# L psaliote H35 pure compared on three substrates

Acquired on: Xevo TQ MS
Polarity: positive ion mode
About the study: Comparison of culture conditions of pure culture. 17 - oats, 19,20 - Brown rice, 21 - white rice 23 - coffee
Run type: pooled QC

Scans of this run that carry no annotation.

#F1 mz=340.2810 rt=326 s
102.0919	15
109.1016	3
135.1153	5
265.2508	4
278.2491	5
283.2637	100
284.2674	25
296.2557	8
296.2714	4
300.2310	4
301.0759	22
301.1392	8
301.2358	69
302.0799	5
302.2384	14
302.2506	5
318.7270	4
325.0692	4

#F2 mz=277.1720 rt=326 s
119.0829	4
133.0974	3
133.1063	4
135.1187	6
163.1056	4
195.9288	7
199.1456	3
201.0470	100
202.0502	17
221.1496	3
223.1157	4
233.1328	5
236.1594	4
238.0600	4
239.0599	3
248.0600	5
249.1268	7
252.1369	4
260.1490	13
261.1554	6
263.1353	4

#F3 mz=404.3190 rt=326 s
147.1145	11
161.1336	10
259.2452	8
265.1647	9
277.1990	8
281.1475	8
319.2022	10
325.1492	11
331.1675	12
335.2002	12
344.3339	19
347.2451	10
348.1370	9
348.3301	13
366.1421	15
371.2523	19
373.2381	10
375.3007	15
378.3339	42
387.2653	14
388.2856	31
388.3526	8
389.2361	9
389.2801	25
390.3360	100

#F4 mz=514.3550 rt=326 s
144.1036	5
236.1499	10
260.1491	40
261.1520	5
278.1599	100
279.1631	11
454.3531	11
455.3604	3
472.3611	7

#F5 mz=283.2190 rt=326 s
133.1035	52
146.1000	85
169.0990	76
172.8613	54
185.1287	76
191.1044	57
213.8871	43
213.8991	48
226.1258	53
241.1643	42
241.9086	73
244.0377	74
245.1234	65
254.0982	47
265.1574	100
265.1911	45
268.9743	60

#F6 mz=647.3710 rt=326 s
95.0906	22
131.0817	24
352.1691	51
353.1722	38
355.1761	25
364.3169	22
393.3072	61
428.1697	24
451.1893	33
502.3598	20
505.3543	22
562.4315	18
593.4365	23
602.3220	16
610.4430	30
616.4008	21
617.3793	18
617.4171	53
628.4542	56
629.4302	29
630.2291	27
630.3416	42
630.3870	37
630.4391	39
631.3619	19
631.4384	23
632.3357	24
647.3793	100

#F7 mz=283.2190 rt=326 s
145.1027	17
172.8613	32
183.0802	16
184.8605	17
187.0750	21
187.1108	19
197.1198	16
197.1333	18
213.8848	21
223.1471	18
225.1252	19
225.1666	24
227.1095	23
237.1303	17
237.1647	38
243.0463	20
243.1391	26
244.0074	20
244.0509	16
244.0954	18
265.1584	100
266.1610	18
267.1750	30
268.9827	38

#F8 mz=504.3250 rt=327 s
86.0979	3
160.0758	4
161.0795	4
163.0161	2
423.0001	4
424.0062	2
436.1721	2
445.2551	6
445.2726	16
446.2746	3
447.2796	2
463.2650	3
463.2897	4
464.2931	2
465.2982	100
466.3010	28
485.3651	12
486.3678	3

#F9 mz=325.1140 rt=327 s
167.0617	4
195.0565	39
196.0614	3
222.0764	2
223.1170	2
224.1088	9
225.1070	3
236.0955	13
243.8840	5
251.1180	96
252.1203	17
267.0015	12
268.0002	4
268.9788	20
269.1273	24
269.9810	3
270.1331	6
279.1123	100
280.1158	24
283.0397	5
283.0550	7
284.0531	2
285.1049	6
285.1637	3
286.9925	2
297.1271	6

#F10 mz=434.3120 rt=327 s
346.1485	36
346.1651	28
347.1574	51
348.1598	27
348.1781	37
351.1456	45
352.1752	34
353.1619	49
353.1852	68
354.1731	27
355.1754	62
373.2305	30
393.1660	35
393.2039	100
394.1846	57
395.1843	53
404.3569	30
410.3333	26
416.3518	81
419.2552	56
419.2701	26

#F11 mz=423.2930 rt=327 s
109.1023	4
165.0912	27
166.0942	5
175.0757	8
177.0903	4
189.0910	12
191.1058	4
203.1071	11
205.1229	11
217.1226	100
218.1270	14
219.1346	6
231.1379	25
232.1410	4
243.1371	5
257.1535	9
285.1843	4
344.3331	5
362.3425	6
367.2619	4
380.1992	5
381.2777	4
385.1846	4
392.3535	37
393.3563	13
404.3523	38
405.3540	11
407.2930	7

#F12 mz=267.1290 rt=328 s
173.0980	22
183.1212	13
187.0003	12
187.1110	49
192.9858	25
195.1136	18
197.0966	13
198.0290	13
206.0429	15
207.0348	83
208.0320	13
209.0180	22
209.0335	14
221.1299	13
225.1011	34
225.1304	36
226.1135	27
236.0961	38
237.1011	14
237.1250	16
238.1377	12
239.1413	22
249.1651	29
250.9667	14
251.1179	100
251.1421	19
252.1475	33
253.1545	14

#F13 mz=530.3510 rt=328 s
102.0562	14
130.1237	5
136.0617	3
156.1003	9
158.1169	5
216.1222	4
324.2542	5
364.3207	5
382.3315	4
384.2773	4
392.3134	9
395.2292	4
408.3473	10
410.3293	9
424.3452	12
434.3296	6
452.3372	14
453.3422	4
463.2183	4
464.2107	5
468.3694	8
470.3492	100
471.3496	28
472.3534	6
484.3637	13
485.3631	4
492.3206	4
512.3550	12

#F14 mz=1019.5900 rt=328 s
198.0643	49
293.2184	45
409.1038	66
421.1245	43
464.3033	39
465.2914	33
498.3737	35
500.2354	40
546.2482	40
552.2772	42
559.2761	33
561.2797	45
579.2407	34
580.2646	64
626.2380	33
654.1739	37
666.3189	56
666.3646	44
749.3412	34
750.3428	69
854.3410	44
871.4520	37
938.4105	36
950.4092	34
989.4525	46
1000.5433	100
1017.5687	39
1017.6155	51

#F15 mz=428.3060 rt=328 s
81.0697	4
133.1030	3
156.1056	3
170.9941	4
280.2621	3
296.2530	6
342.2605	6
342.2785	5
370.3734	4
385.1856	12
386.1935	4
387.2035	100
388.2041	22
389.2013	42
390.1895	4
390.2112	9
409.3128	6
411.3199	5
412.3787	4

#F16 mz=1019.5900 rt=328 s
239.1478	55
253.2011	64
311.1566	57
329.0745	57
377.3128	82
378.3204	50
428.3018	51
489.2491	50
540.1843	58
579.2639	61
598.7434	66
605.1548	53
606.1227	53
621.3316	54
658.2482	61
688.2748	50
758.3422	49
874.4365	55
888.4620	71
889.4616	61
958.4996	55
975.5677	60
1000.4958	100
1001.4755	62
1002.5056	79
1002.5402	63
1017.5233	49
1017.5928	55

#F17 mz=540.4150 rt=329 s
102.0919	2
123.1175	9
283.2639	21
284.2668	4
300.2900	4
340.3258	100
341.3258	38
342.3281	4
366.3373	6
422.3993	2

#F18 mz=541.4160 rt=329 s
123.1175	8
283.2641	20
284.2668	4
300.2904	3
340.3249	100
341.3256	38
342.3278	5
366.3377	6

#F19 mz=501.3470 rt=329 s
160.0760	47
161.0784	10
317.1016	6
324.2904	4
333.1491	8
359.1548	6
374.2277	5
376.1934	5
377.1976	55
377.7011	21
378.2021	20
409.2222	4
412.3457	13
423.0082	14
445.2031	4
459.3492	6
461.2182	4
463.2009	6
463.2817	4
465.3531	7
466.3332	5
482.3724	18
483.3597	100
484.3590	34
485.3658	7
501.3513	17

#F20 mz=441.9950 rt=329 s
105.0715	6
179.0822	8
192.0841	16
192.0940	13
253.1585	8
261.1601	6
263.1752	100
283.1809	13
361.1461	7
395.2742	11
397.3012	6
400.2132	26
400.9815	10
402.9749	11
407.2959	7
409.2961	7
409.3274	13
414.3269	9
423.2776	11
423.2976	12
424.2933	8
425.2992	9
427.0182	8
427.3181	7
440.3130	11
440.3588	9

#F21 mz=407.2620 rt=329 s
211.1486	33
237.1028	34
265.0851	36
265.1024	37
265.1572	75
267.1725	31
281.1522	31
283.1724	50
284.1708	61
325.2132	31
350.1872	90
378.3332	71
379.3376	30
389.2745	100
389.3006	32
390.2841	39
390.3336	83
391.2964	74
391.3337	32
392.2957	28

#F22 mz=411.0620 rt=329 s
222.0797	12
237.1028	18
251.1227	13
265.0977	19
280.2654	15
350.1844	29
354.1988	13
369.2469	14
371.2209	100
372.1799	20
372.2307	20
373.1684	18
392.2960	14

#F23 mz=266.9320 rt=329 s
136.0607	47
167.0839	33
173.0978	36
183.1176	54
187.0066	40
198.0275	39
199.1129	58
207.0297	34
209.1242	35
211.1107	57
223.1501	32
225.0741	35
225.1191	37
227.0645	44
228.0285	34
228.2291	65
234.1294	38
236.1179	100
249.1628	88
250.1691	43
251.1409	35
251.1764	39
252.1342	50

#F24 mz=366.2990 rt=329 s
128.1090	6
242.1272	4
273.1706	4
283.2622	12
284.2665	4
285.1105	4
325.2184	10
326.0902	4
326.7142	4
326.9649	32
327.2132	7
327.9651	9
328.1496	20
328.9633	7
329.1519	6
348.2160	14
366.2989	100

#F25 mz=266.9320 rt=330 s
95.0850	25
158.1026	29
181.1012	33
187.0025	30
195.1151	43
197.1311	35
207.0302	25
208.0792	47
208.1211	24
209.1334	45
211.0858	42
212.1081	41
225.1584	27
228.0304	50
228.2339	100
229.2432	27
236.1575	24
249.1348	49
249.1576	29
250.1689	25
251.1450	33
251.1788	47

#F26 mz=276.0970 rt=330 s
178.0321	23
192.0499	35
201.0465	100
210.0915	12
237.1034	14

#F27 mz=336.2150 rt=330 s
206.1166	56
207.1215	7
210.0887	3
218.1539	5
237.1014	18
238.1124	3
248.1627	16
249.1654	3
255.1124	4
261.1729	25
262.1773	7
265.0962	17
266.0991	4
281.1655	3
283.2652	4
304.2282	100
305.2295	18
305.2652	4
318.1590	2

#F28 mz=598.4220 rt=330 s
123.1177	5
283.2643	11
340.3204	100
341.3257	25
342.3268	3
366.3327	7
422.3998	4
552.3441	2
554.3615	3
598.4309	90

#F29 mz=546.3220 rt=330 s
95.0504	33
274.1468	37
276.1670	44
358.1566	36
372.1766	29
406.1804	35
407.1864	38
413.3154	64
414.3174	32
437.2481	54
439.2996	45
464.2117	39
469.3006	42
489.3412	58
505.2194	36
505.2961	50
506.1777	46
507.2413	35
507.2711	50
508.2401	40
510.3387	37
527.3276	40
528.3140	47
529.3364	86
530.3301	30
531.2744	42
531.3178	100
532.3221	56

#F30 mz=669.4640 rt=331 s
253.0992	1
279.2416	1
282.2798	1
307.0915	1
313.2167	1
377.1228	1
377.3225	2
437.2917	1
461.3969	1
481.3688	1
498.3719	1
507.1272	1
591.1841	1
625.3927	1
636.3416	1
637.4206	1
651.3844	1
651.4168	1
652.3995	1
652.4823	1
652.5338	1
653.3494	1
653.3929	1
653.4371	1
654.4410	1
669.4615	100

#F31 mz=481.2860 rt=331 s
144.1026	32
160.0752	100
355.2484	32
364.3156	39
372.1758	34
400.1628	41
422.2838	42
424.3439	83
426.9872	35
427.0067	51
427.9984	33
437.2979	34
439.3356	66
443.2956	37
449.2735	34
451.2142	42
464.2348	43
464.2664	55
464.3043	51
464.3567	45
465.3153	81
465.3622	42
466.3357	69

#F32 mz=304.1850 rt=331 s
85.1006	59
145.0996	44
183.1076	47
206.1164	73
211.1489	61
213.0440	74
223.0452	67
226.0044	66
240.1436	54
244.0493	51
266.9918	80
267.0045	95
288.1601	55
289.0724	50
304.1825	100

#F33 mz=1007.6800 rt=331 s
154.0841	66
155.1037	40
251.1734	87
326.0896	50
355.1748	40
362.1562	49
377.3232	51
387.1154	52
387.2028	46
409.1892	100
411.1880	58
471.0869	45
501.3809	76
569.1636	50
588.2032	44
593.4316	44
612.1729	68
615.2196	50
633.2610	51
654.8187	44
763.5527	53
787.4171	52
812.4916	55
835.4362	45
966.3536	42
988.5571	52
989.6790	53
1007.6819	55

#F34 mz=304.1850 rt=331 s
86.0970	34
143.0844	25
206.1209	39
219.1022	39
223.0433	25
242.1434	28
248.1659	45
263.0651	39
264.0953	23
265.1433	26
267.0030	72
267.0665	25
272.0700	29
287.1810	42
289.1622	31
298.0750	25
304.1845	100

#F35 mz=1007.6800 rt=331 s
175.1474	67
195.0667	56
227.1140	50
306.2814	39
375.3016	75
379.2951	43
381.1955	44
409.1891	68
426.2833	100
431.2092	51
441.3135	44
505.2287	42
522.2858	45
537.1660	47
556.0591	39
557.3159	49
562.1318	41
581.4033	41
612.1884	47
613.1665	54
615.2169	66
616.2231	39
859.4455	44
975.5952	58
977.5651	52
978.6151	43
988.5773	68
990.5867	42

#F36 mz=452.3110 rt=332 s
123.0452	6
198.0773	7
276.2697	5
294.2787	9
358.3106	5
370.3072	6
388.3210	18
389.3236	4
398.3053	9
404.3160	32
405.3180	8
406.3325	6
416.3159	25
417.3188	10
427.2836	4
434.3267	100
435.3297	31
436.3358	7

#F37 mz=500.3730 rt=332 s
144.1022	3
236.1501	81
237.1527	8
482.3852	100
482.5704	2
483.3882	30
484.3905	5

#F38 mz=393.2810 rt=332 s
175.1129	22
252.1747	20
267.1974	100
268.2036	27
351.1619	14
353.1581	25
375.3025	9
393.2766	14

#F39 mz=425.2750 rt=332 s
156.1059	7
217.1203	8
239.1524	9
259.1777	11
265.1578	17
267.1714	8
281.1500	10
283.1841	10
296.2575	13
342.2618	11
366.3381	39
384.0998	8
384.1833	9
387.1817	8
387.2033	15
389.2932	7
407.2947	100
408.2821	7
408.2997	20
409.3060	19

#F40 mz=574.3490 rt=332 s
180.0897	100
235.1144	18
294.1414	14
298.1450	26
299.1461	20
300.1528	12
330.2002	22
330.2140	21
394.1950	13
394.3276	12
408.2731	13
474.1877	61
476.2075	69
488.1931	16
488.2147	19
490.2213	27
546.3950	49
547.3885	29
555.3165	13
556.2808	15
557.3745	13
558.2748	42
558.3450	19
558.3857	14
559.2825	21
559.3588	17

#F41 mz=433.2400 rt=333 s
124.0806	21
198.0758	30
317.2092	58
346.1589	22
351.1657	56
352.1709	49
353.1620	100
355.1595	34
388.3205	23
392.1655	30
393.1651	39
393.2440	22
393.2790	18
395.2739	18
396.1558	23
415.0374	21
416.0521	18
416.3134	98
418.3623	33

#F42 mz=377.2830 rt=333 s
107.0828	33
159.1172	56
168.1037	95
171.1167	44
209.1355	33
223.1495	37
235.1351	31
235.1530	37
250.1669	39
251.1814	56
252.1771	39
253.1919	41
293.2303	88
313.6720	32
319.0868	35
335.1670	38
336.1037	35
358.0648	30
358.2416	100

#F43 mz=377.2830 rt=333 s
157.0993	16
159.1175	24
168.1016	23
183.1145	18
197.1296	26
250.1733	14
251.1786	31
293.2269	15
294.2350	18
335.1451	22
335.1767	18
335.1927	16
337.1884	15
339.1643	17
359.2281	21
377.2844	100

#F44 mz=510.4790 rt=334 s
160.0754	9
184.0751	13
184.1711	100
310.3124	7
468.3134	19
469.3239	19
470.1635	9
470.2358	7
471.3112	11
471.3465	7
492.3228	13
492.3490	8
493.3233	14
493.3484	8
493.4752	12
494.3406	9
495.3055	9

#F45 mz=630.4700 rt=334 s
279.0949	2
330.2064	13
331.2050	4
335.1881	4
360.1853	2
372.2179	14
373.2191	5
471.2967	2
471.3201	3
500.4257	2
564.4556	3
565.4538	2
576.4448	8
577.4473	3
583.4438	2
594.4527	49
595.4536	17
596.4341	2
596.4661	2
611.4530	4
612.4629	74
613.4652	28
614.4764	5
615.3717	5
630.4732	100

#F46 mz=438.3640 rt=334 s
128.1086	12
131.0847	12
144.0300	13
189.0883	14
273.1573	23
297.1509	14
304.2616	19
315.1597	14
355.1509	18
360.2914	100
361.2932	26
392.3151	27
395.2930	19
410.3262	98
411.3239	26
420.3099	85
421.2714	41
421.2947	16
421.3149	27
423.2746	19
423.2993	26

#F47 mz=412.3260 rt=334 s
197.1369	31
231.1874	51
326.9680	100
328.1548	35
370.3623	32
372.1791	78
377.3149	39
394.1579	33
394.3253	62
394.3537	74
395.0329	41
395.2882	66
395.3538	38

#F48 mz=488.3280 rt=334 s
84.0819	20
130.0861	31
160.0756	44
176.1293	23
177.1341	21
222.1333	69
223.1350	31
223.1460	15
340.2970	25
353.2767	37
364.2240	18
400.9848	43
441.3736	18
446.2984	16
446.3318	16
447.2899	39
447.3273	19
448.1648	13
448.2722	13
449.3256	56
450.1786	77
469.3560	13
469.3833	14
470.3414	100
471.3422	50

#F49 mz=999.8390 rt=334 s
152.0732	46
250.1718	42
342.2897	50
377.3113	54
377.3352	40
476.0843	80
500.3784	46
500.3993	75
501.3915	49
560.2639	39
587.2146	48
606.1368	84
606.1602	100
606.1776	43
607.1375	41
607.1761	62
608.1489	49
752.4625	39
752.7323	40
902.3787	59
923.4200	45
937.5976	45
954.4820	44
967.5385	67
980.4258	58
982.4726	80
983.4713	43
983.5975	51

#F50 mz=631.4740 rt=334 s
311.1250	11
330.2022	35
331.2102	9
335.1962	13
337.2348	9
372.2135	16
424.1483	9
471.3232	15
519.2792	12
560.2816	9
582.4565	9
588.4540	12
590.0772	12
591.2576	14
594.4537	67
595.4500	44
612.4583	87
613.4639	66
614.3554	23
614.3975	14
614.4778	12
615.3640	31
616.2673	9
616.3712	10
616.4534	10
631.4828	100

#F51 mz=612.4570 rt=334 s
249.1291	9
249.1640	11
277.1572	9
295.1805	6
309.1851	7
363.1479	6
499.1685	6
532.2305	9
562.4403	5
572.2523	9
573.2881	8
573.3770	15
574.2890	6
583.4237	6
593.4401	18
594.3113	6
594.4240	7
594.4516	7
596.4304	7
597.3695	6
612.4659	100
